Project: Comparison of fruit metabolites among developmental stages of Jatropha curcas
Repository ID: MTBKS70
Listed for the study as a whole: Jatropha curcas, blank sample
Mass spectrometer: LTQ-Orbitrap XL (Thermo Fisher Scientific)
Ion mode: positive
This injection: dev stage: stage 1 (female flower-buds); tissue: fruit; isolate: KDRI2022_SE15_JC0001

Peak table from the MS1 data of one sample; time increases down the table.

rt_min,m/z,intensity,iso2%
0.19,158.000,5.9e4,-
0.38,143.040,5.8e5,-
0.42,173.030,3.7e5,-
0.61,158.000,5.9e4,-
0.92,132.004,5.8e5,-
0.96,171.149,4.5e5,-
1.37,132.004,4.4e5,-
1.49,171.149,4.1e5,-
1.53,132.004,4.2e5,-
1.65,130.008,5.6e5,-
1.65,132.004,4.0e5,-
1.81,121.122,4.9e5,-
1.84,130.008,4.9e5,-
2.00,235.185,8.0e4,-
2.16,130.008,4.2e5,-
2.26,182.985,1.9e5,-
2.35,177.034,5.7e5,-
2.61,177.034,5.9e5,-
2.74,103.112,3.4e5,-
3.12,130.008,3.2e5,-
3.22,177.034,6.0e5,-
3.25,213.185,9.4e4,-
3.25,286.274,7.7e4,-
3.38,177.034,5.7e5,-
3.57,551.853,6.5e4,-
3.60,185.117,1.2e5,-
3.60,256.235,8.4e4,-
3.64,183.101,1.1e5,-
3.70,182.985,1.6e5,-
3.73,130.008,2.8e5,-
3.73,436.342,1.0e5,-
3.76,177.034,5.9e5,-
3.76,171.101,1.0e5,-
3.86,551.351,8.3e4,-
3.92,157.086,8.7e4,-
3.92,200.128,6.0e4,-
4.11,103.112,5.1e5,-
4.11,119.107,6.2e4,-
4.15,300.289,2.1e5,-
4.15,122.126,1.1e5,-
4.15,411.700,9.4e4,-
4.15,141.091,6.9e4,-
4.18,204.027,1.5e5,-
4.18,223.058,6.4e4,-
4.27,177.034,5.8e5,-
4.30,176.032,1.2e5,-
4.30,272.258,1.1e5,-
4.40,195.063,6.5e4,-
4.46,227.200,1.5e5,-
4.49,146.165,1.0e5,-
4.53,328.321,1.6e5,-
4.53,155.107,6.8e4,-
4.53,188.128,6.3e4,-
4.59,151.035,2.4e5,-
4.65,128.019,4.4e5,-
4.68,547.936,4.8e5,-
4.68,562.337,2.6e5,-
4.68,411.455,2.2e5,-
4.71,161.030,1.0e5,-
4.74,151.039,2.7e5,-
4.76,180.131,1.3e5,-
4.79,170.069,1.8e5,-
4.79,223.993,1.7e5,-
4.79,194.147,1.4e5,-
4.79,265.021,1.1e5,-
4.79,111.007,1.0e5,-
4.81,151.033,5.7e5,-
4.81,110.007,4.1e5,-
4.81,385.927,1.2e5,-
4.81,418.939,1.2e5,-
4.81,151.028,9.7e4,-
4.84,498.907,2.1e5,-
4.84,223.985,1.6e5,-
4.84,189.079,1.1e5,-
4.84,368.464,1.0e5,-
4.84,265.009,8.8e4,-
4.84,244.004,8.4e4,-
4.84,453.948,8.1e4,-
4.84,610.890,8.1e4,-
4.84,290.984,6.9e4,-
4.84,382.462,6.9e4,-
4.84,539.934,6.4e4,-
4.84,225.982,6.3e4,-
4.86,497.910,2.1e5,-
4.86,225.991,1.8e5,-
4.86,412.921,1.7e5,20
4.86,411.925,1.5e5,-
4.86,547.417,1.3e5,-
4.86,339.469,1.2e5,-
4.86,474.931,9.9e4,-
4.86,584.892,8.6e4,-
4.86,381.961,8.6e4,-
4.86,461.432,8.3e4,-
4.86,581.918,8.2e4,-
4.86,312.973,7.6e4,-
4.86,433.435,7.2e4,-
4.86,575.413,7.0e4,-
4.86,240.953,6.6e4,-
4.86,342.089,6.4e4,-
4.86,639.886,6.1e4,-
4.86,124.025,6.0e4,-
4.86,534.420,5.9e4,-
4.86,401.940,5.9e4,-
4.89,270.946,3.0e5,-
4.89,339.968,2.7e5,-
4.89,228.109,2.0e5,-
4.89,475.429,1.4e5,-
4.89,417.440,1.3e5,-
4.89,269.995,1.1e5,-
4.89,244.999,8.9e4,-
4.89,583.395,8.8e4,-
4.89,381.464,8.3e4,-
4.89,460.933,6.0e4,-
4.89,208.082,5.8e4,-
4.91,152.033,3.4e5,-
4.91,184.960,1.9e5,-
4.91,281.978,9.2e4,-
4.91,288.042,8.3e4,-
4.91,638.885,7.0e4,-
4.91,556.897,6.5e4,-
4.91,544.590,6.4e4,-
4.91,526.902,6.4e4,-
4.91,452.951,6.1e4,-
4.91,476.928,5.9e4,-
4.93,147.051,5.7e5,-
4.93,496.910,3.7e5,-
4.93,261.031,3.6e5,30
4.93,384.927,3.6e5,-
4.93,218.984,3.4e5,-
4.93,383.930,3.3e5,-
4.93,216.072,2.2e5,-
4.93,269.011,2.1e5,-
4.93,532.920,1.9e5,-
4.93,252.985,1.5e5,-
4.93,531.921,1.5e5,-
4.93,367.466,1.5e5,-
4.93,583.895,1.4e5,-
4.93,192.062,1.3e5,-
4.93,417.940,1.3e5,-
4.93,431.437,1.3e5,-
4.93,112.068,1.1e5,-
4.93,469.915,1.1e5,-
4.93,182.956,1.0e5,-
4.93,545.918,1.0e5,-
4.93,470.912,1.0e5,-
4.93,253.485,9.3e4,-
4.93,447.934,9.1e4,-
4.93,668.880,8.5e4,-
4.93,612.888,8.3e4,-
4.93,555.901,7.6e4,-
4.93,490.611,7.5e4,-
4.93,224.983,7.4e4,-
4.93,224.986,7.4e4,-
4.93,611.891,7.3e4,-
4.93,395.461,7.2e4,-
4.93,110.509,7.0e4,-
4.93,102.055,7.0e4,-
4.93,629.575,6.9e4,-
4.93,575.913,6.6e4,-
4.93,582.395,6.3e4,-
4.93,554.900,6.1e4,-
4.93,632.403,5.9e4,-
4.93,500.904,5.9e4,-
4.93,188.726,5.8e4,-
4.93,647.900,5.7e4,-
4.96,197.041,5.7e5,11
4.96,189.098,5.0e5,-
4.96,158.012,4.4e5,-
4.96,105.004,4.1e5,-
4.96,269.949,2.9e5,-
4.96,442.987,2.6e5,54
4.96,130.041,2.5e5,-
4.96,188.077,2.4e5,-
4.96,283.027,2.4e5,23
4.96,329.006,2.2e5,-
4.96,395.961,1.8e5,56
4.96,181.989,1.7e5,-
4.96,338.971,1.6e5,-
4.96,286.959,1.6e5,-
4.96,468.915,1.6e5,-
4.96,170.070,1.6e5,-
4.96,103.051,1.5e5,-
4.96,400.940,1.3e5,-
4.96,366.966,1.3e5,-
4.96,146.030,1.2e5,-
4.96,165.051,1.2e5,-
4.96,546.417,1.2e5,-
4.96,518.922,1.2e5,-
4.96,451.951,1.1e5,-
4.96,220.982,1.1e5,-
4.96,531.420,1.0e5,-
4.96,219.985,1.0e5,-
4.96,357.001,9.6e4,-
4.96,174.025,9.5e4,-
4.96,553.589,9.1e4,-
4.96,517.924,8.9e4,-
4.96,461.932,8.8e4,-
4.96,331.004,8.7e4,-
4.96,287.960,8.6e4,-
4.96,267.981,8.5e4,-
